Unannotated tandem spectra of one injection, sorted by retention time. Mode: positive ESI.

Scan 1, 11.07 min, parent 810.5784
80.9954:7 115.0509:6 117.0609:21 157.0751:6 175.1104:10 186.1009:8 284.2830:6 321.2800:7 340.2827:6 505.3273:6 545.3606:6 563.3782:7 576.5353:13 577.5298:10 603.1408:7 604.1448:14 661.9503:5 806.8712:14 807.2296:36 807.5480:11 807.6404:34 807.8776:10 808.2331:58 808.5624:47 808.6498:21 809.0696:12 810.5799:999

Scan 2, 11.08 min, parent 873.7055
99.0499:11 117.0622:7 147.0397:12 157.0941:9 309.2657:10 353.2543:16 355.0621:7 359.0184:9 640.4313:13 668.9503:8 669.9586:9 719.4901:9 719.9960:10 755.5114:9 777.5256:8 798.0679:9 804.7020:10 805.7068:8 811.4799:8 869.6202:12 869.7693:8 870.5644:7 870.7023:8 871.2203:8 871.3912:9 871.6401:12 872.1763:9 873.7057:999

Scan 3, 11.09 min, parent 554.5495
284.2444:999 285.2484:206 312.2779:500 313.2813:105 316.3094:44 344.3415:76 536.5359:175 537.5406:62 554.5491:36

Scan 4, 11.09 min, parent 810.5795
117.0612:20 157.0964:6 172.0966:8 175.1115:10 339.2805:19 447.2924:8 576.5308:22 603.1393:23 604.1397:15 606.1422:7 661.9556:10 678.5876:6 806.8682:9 807.0554:6 807.2278:27 807.5701:10 807.6345:63 807.8845:7 808.0156:6 808.0634:9 808.2302:35 808.5629:30 808.6432:35 808.7148:6 808.7845:6 808.8786:11 809.0613:20 810.5776:999

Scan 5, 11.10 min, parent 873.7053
221.0675:6 244.1493:6 299.0446:7 309.2696:17 313.1865:6 350.2087:7 371.2323:6 545.3672:8 719.4962:16 727.5012:6 755.5032:15 755.9971:8 756.5200:9 762.5056:7 776.5272:6 784.5411:7 797.5675:11 803.7010:6 804.7025:11 869.6193:8 870.0749:9 870.1238:24 870.6196:11 871.3702:7 871.4135:7 871.6136:7 871.7130:10 873.7054:999

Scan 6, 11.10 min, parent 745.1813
142.9105:15 157.0778:19 157.0956:22 273.1726:27 299.0491:23 409.2666:24 447.2869:24 487.3209:17 496.3254:17 505.3309:21 525.3455:30 554.8760:17 563.3806:17 576.5340:58 577.5362:32 617.5131:20 678.5996:106 679.6046:60 741.5946:15 741.6379:34 742.5255:34 742.6200:36 742.6725:38 743.0184:34 743.5419:60 743.6209:33 743.6769:16 745.1794:999

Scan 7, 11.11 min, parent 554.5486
284.2443:999 285.2480:210 312.2778:594 313.2804:130 316.3088:54 344.3409:99 536.5372:189 537.5391:81 554.5497:37

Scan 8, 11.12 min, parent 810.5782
117.0641:9 186.1027:7 271.1864:6 339.2789:12 355.0668:6 505.3216:7 576.5292:38 577.5315:10 603.1362:24 604.1380:8 606.1379:6 678.6035:19 806.8724:9 807.0648:9 807.2214:24 807.5587:24 807.6342:124 807.8121:7 807.8823:7 808.2322:34 808.5605:20 808.6395:73 808.8890:7 809.0580:14 810.5787:999

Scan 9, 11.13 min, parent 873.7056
117.0622:10 139.0450:6 157.0806:8 186.1004:6 309.2642:14 545.3702:7 640.4255:8 719.4945:11 720.0020:6 755.4992:9 756.0020:11 756.5217:6 777.0237:10 790.5446:9 791.5479:6 798.5524:9 811.5787:6 870.1268:12 870.6077:18 870.7002:12 870.8917:8 871.0926:8 871.2051:6 871.3863:7 871.5377:7 871.5994:6 871.6999:13 873.7051:999

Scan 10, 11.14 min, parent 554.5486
284.2448:999 285.2484:190 312.2779:560 313.2810:131 316.3094:61 344.3417:86 536.5374:182 537.5404:80

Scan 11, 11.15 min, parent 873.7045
99.0476:7 310.2730:6 495.8170:7 576.5322:11 582.3863:7 669.4453:7 669.9563:7 710.5891:6 719.4962:12 720.5005:12 756.0164:9 763.0008:6 777.0164:6 783.5357:14 802.7066:6 804.7293:7 805.0704:6 810.5389:9 834.0605:6 869.6292:12 870.1174:14 870.6135:6 870.6893:6 871.1063:8 871.4000:16 871.6896:16 872.1055:9 873.7047:999

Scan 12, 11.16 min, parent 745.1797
576.5281:65 674.6055:66 675.6130:37 678.6021:999 679.6051:375 680.6060:85 741.6149:69 742.5220:74 742.6325:59 743.0152:39 743.4457:62 743.5367:90 743.6342:40 745.1783:887

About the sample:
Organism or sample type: Cyanobacteria
Acquired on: maXis
Preparation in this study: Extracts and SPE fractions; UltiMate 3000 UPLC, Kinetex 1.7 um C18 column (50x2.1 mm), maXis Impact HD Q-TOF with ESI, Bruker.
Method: C18 reversed phase, ESI, maXis Q-TOF
Study: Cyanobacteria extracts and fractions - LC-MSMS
